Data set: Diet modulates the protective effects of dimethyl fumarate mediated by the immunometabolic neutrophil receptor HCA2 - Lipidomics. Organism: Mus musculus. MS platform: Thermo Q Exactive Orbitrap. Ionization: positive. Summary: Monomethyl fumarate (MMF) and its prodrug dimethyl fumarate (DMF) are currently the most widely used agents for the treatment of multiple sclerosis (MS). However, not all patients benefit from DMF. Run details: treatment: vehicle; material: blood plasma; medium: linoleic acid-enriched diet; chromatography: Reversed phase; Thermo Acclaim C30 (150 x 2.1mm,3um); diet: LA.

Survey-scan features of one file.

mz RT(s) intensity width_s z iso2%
818.721 1038 2.2e6 17 1 -
759.612 1038 1.6e6 20 1 -
830.688 1038 1.3e6 21 1 -
986.758 1038 6.4e5 12 1 -
727.585 1038 5.8e5 14 1 56
1314.261 1038 4.6e5 8 1 -
722.631 1038 4.5e5 17 1 -
788.647 1038 4.3e5 8 - -
1407.234 1038 4.2e5 11 1 65
751.624 1038 3.4e5 9 - -
1008.740 1038 3.3e5 12 - -
636.629 1041 1.5e7 15 1 11
1294.234 1041 7.6e6 9 1 44
1326.260 1041 7.3e6 14 1 44
650.645 1041 5.0e6 12 1 14
600.608 1041 3.4e6 15 1 11
1358.286 1041 2.8e6 9 1 48
742.669 1041 2.8e6 9 1 -
702.676 1041 1.8e6 9 1 -
754.654 1041 1.8e6 31 1 -
720.686 1041 8.5e5 12 1 -
1395.235 1041 6.4e5 12 1 105
264.268 1041 5.5e5 9 - -
706.611 1041 5.4e5 12 - -
1337.190 1041 5.0e5 12 1 45
758.622 1041 5.0e5 12 - -
588.608 1041 4.4e5 15 1 -
726.599 1041 4.0e5 12 - -
962.588 1041 3.5e5 12 - -
1273.253 1041 3.5e5 17 - -
705.579 1044 1.4e6 12 1 -
674.584 1044 8.6e5 17 1 -
785.627 1044 8.5e5 15 - -
695.678 1044 5.0e5 17 1 -
700.624 1044 4.6e5 15 - -
694.682 1044 3.5e5 12 - -
851.698 1047 1.8e6 26 1 -
919.687 1047 5.2e5 24 - -
765.600 1049 1.5e7 11 1 -
848.693 1049 2.9e6 11 - -
829.714 1052 1.1e7 23 1 -
809.701 1052 1.8e6 16 - -
808.699 1052 1.8e6 22 - -
780.670 1052 1.6e6 43 - -
896.707 1052 1.4e6 36 1 -
543.439 1052 1.2e6 19 - -
774.637 1052 1.2e6 19 - -
1424.131 1055 7.5e6 11 1 35
757.553 1055 7.3e6 14 - -
725.637 1055 6.9e6 17 1 25
684.692 1055 6.7e6 11 - -
722.698 1055 6.2e6 14 1 -
1357.321 1055 3.2e6 11 - -
962.753 1055 2.5e6 8 1 -
1357.286 1055 2.3e6 11 - -
1492.120 1055 1.7e6 11 - -
858.692 1055 1.7e6 22 1 -
339.032 1055 1.6e6 11 2 -
522.523 1055 1.5e6 11 - -
339.282 1055 1.4e6 11 - -
337.793 1055 1.3e6 11 - -
787.640 1055 1.3e6 28 - -
698.622 1055 8.9e5 19 - -
282.278 1055 6.0e5 34 - -
634.646 1058 6.6e6 14 1 -
467.373 1058 5.0e6 11 - -
689.504 1058 2.1e6 17 - -
1415.105 1058 1.8e6 11 1 -
1441.120 1058 1.7e6 11 1 -
988.770 1058 1.7e6 11 - -
689.617 1058 1.1e6 17 - -
301.748 1058 9.0e5 11 - -
627.532 1058 8.3e5 17 - -
285.241 1058 7.4e5 14 - -
257.209 1058 6.6e5 11 - -
693.603 1060 3.7e6 11 1 -
995.330 1060 3.7e6 11 - -
994.328 1060 3.6e6 11 - -
856.713 1060 2.3e6 25 1 -
788.651 1060 2.2e6 11 1 -
782.682 1060 1.9e6 20 1 -
1451.156 1060 1.6e6 14 - -
806.686 1060 1.2e6 28 - -
810.714 1060 1.0e6 25 - -
609.581 1060 9.2e5 23 - -
838.745 1060 7.4e5 20 - -
1403.222 1063 8.7e6 14 1 47
465.393 1063 8.1e6 14 1 -
731.556 1063 6.4e6 11 1 14
628.372 1063 4.2e6 11 1 -
826.709 1063 2.8e6 20 1 -
783.570 1063 1.8e6 20 - -
591.570 1063 1.6e6 14 1 -
626.607 1063 1.3e6 14 - -
843.700 1063 6.9e5 34 - -
1272.126 1066 1.1e7 11 1 34
549.486 1066 8.7e6 11 1 -
1298.141 1066 6.1e6 14 1 46
620.633 1066 4.7e6 8 1 -
660.625 1066 4.4e6 11 1 -
1327.204 1066 4.0e6 17 - -
1429.237 1066 2.9e6 11 1 -
631.562 1066 2.3e6 14 1 -
583.564 1066 2.0e6 11 1 -
609.637 1066 1.9e6 8 - -
831.665 1066 1.5e6 11 - -
869.717 1066 7.1e5 23 - -
811.640 1066 5.4e5 20 - -
757.573 1069 1.1e7 11 1 22
605.547 1069 8.4e6 14 1 -
523.472 1069 7.9e6 8 1 8
1324.157 1069 7.7e6 11 1 39
764.673 1069 5.6e6 17 1 17
565.554 1069 3.9e6 11 1 -
1455.254 1069 3.9e6 8 1 47
600.591 1069 2.3e6 11 1 -
809.585 1069 2.0e6 14 - -
777.671 1069 1.6e6 11 - -
437.362 1069 1.0e6 20 1 -
1350.170 1069 9.6e5 8 - -
1013.550 1069 5.4e5 11 1 -
807.689 1069 5.3e5 20 - -
782.569 1069 5.0e5 51 - -
946.567 1069 5.0e5 11 - -
750.659 1069 4.1e5 14 - -
786.659 1072 8.5e6 17 1 -
830.698 1072 5.9e6 22 1 31
547.471 1072 5.3e6 11 1 -
791.615 1072 4.7e6 14 1 19
491.409 1072 2.9e6 14 1 -
778.663 1072 1.5e6 11 1 -
1510.222 1072 8.1e5 8 - -
1476.177 1072 7.4e5 11 1 -
885.712 1072 6.9e5 14 - -
781.674 1072 4.6e5 20 - -
807.589 1072 3.3e5 11 - -
785.625 1072 3.1e5 23 - -
682.670 1074 3.4e6 11 1 -
1255.184 1074 2.6e6 8 1 35
704.652 1074 1.4e6 14 1 -
1486.223 1074 9.7e5 17 1 -
884.707 1074 7.5e5 17 - -
804.682 1074 4.7e5 23 1 -
614.623 1078 1.2e7 11 1 11
1339.205 1078 8.8e6 11 1 41
1365.221 1078 7.2e6 11 1 45
602.623 1078 1.5e6 11 1 -
688.600 1078 1.4e6 11 1 -
264.268 1078 1.3e6 11 - -
740.613 1078 1.3e6 9 - -
575.503 1078 1.3e6 22 1 -
1369.254 1078 1.1e6 11 - -
1014.809 1078 9.4e5 16 1 -
880.714 1078 7.7e5 20 1 62
709.694 1078 7.2e5 11 - -
944.577 1078 7.0e5 9 - -
876.589 1078 6.5e5 9 - -
708.697 1078 6.2e5 11 - -
1040.826 1078 6.1e5 34 1 -
852.682 1078 6.0e5 19 - -
1443.263 1078 5.1e5 11 1 -
601.518 1078 4.2e5 11 - -
899.729 1078 3.8e5 14 - -
1012.565 1078 3.6e5 11 - -
958.592 1078 3.4e5 11 - -
762.660 1080 1.1e7 34 1 -
1417.253 1080 3.4e6 11 1 51
463.378 1080 4.0e5 11 - -
735.568 1080 3.4e5 22 - -
888.708 1083 4.0e6 9 1 21
893.663 1083 2.7e6 9 1 -
846.694 1083 1.6e6 17 1 16
843.733 1083 1.2e6 18 1 15
545.457 1083 1.1e6 21 1 -
784.589 1083 6.6e5 34 - -
862.710 1083 6.3e5 9 1 -
1361.207 1083 4.7e5 14 1 63
978.790 1083 3.4e5 12 - -
909.637 1083 3.1e5 9 1 -
870.731 1083 3.1e5 26 - -
767.616 1086 8.9e6 29 1 15
1353.223 1086 1.7e6 15 - -
837.655 1086 1.3e6 15 1 -
657.580 1086 1.1e6 15 1 -
699.597 1086 8.5e5 12 - -
783.593 1086 7.1e5 26 - -
721.579 1086 7.1e5 12 - -
745.635 1086 4.8e5 26 1 -
872.711 1088 5.8e6 20 1 18
481.425 1088 3.9e6 12 1 7
711.569 1088 1.9e6 17 1 14
1384.182 1088 1.1e6 12 1 49
1355.233 1088 9.9e5 12 - -
453.394 1088 6.8e5 12 1 -
1448.212 1088 6.0e5 12 1 57
1422.197 1088 5.0e5 12 1 -
517.425 1088 4.3e5 17 - -
1396.182 1088 3.6e5 9 1 -
1370.168 1088 3.2e5 9 1 -
703.585 1089 1.7e7 12 1 12
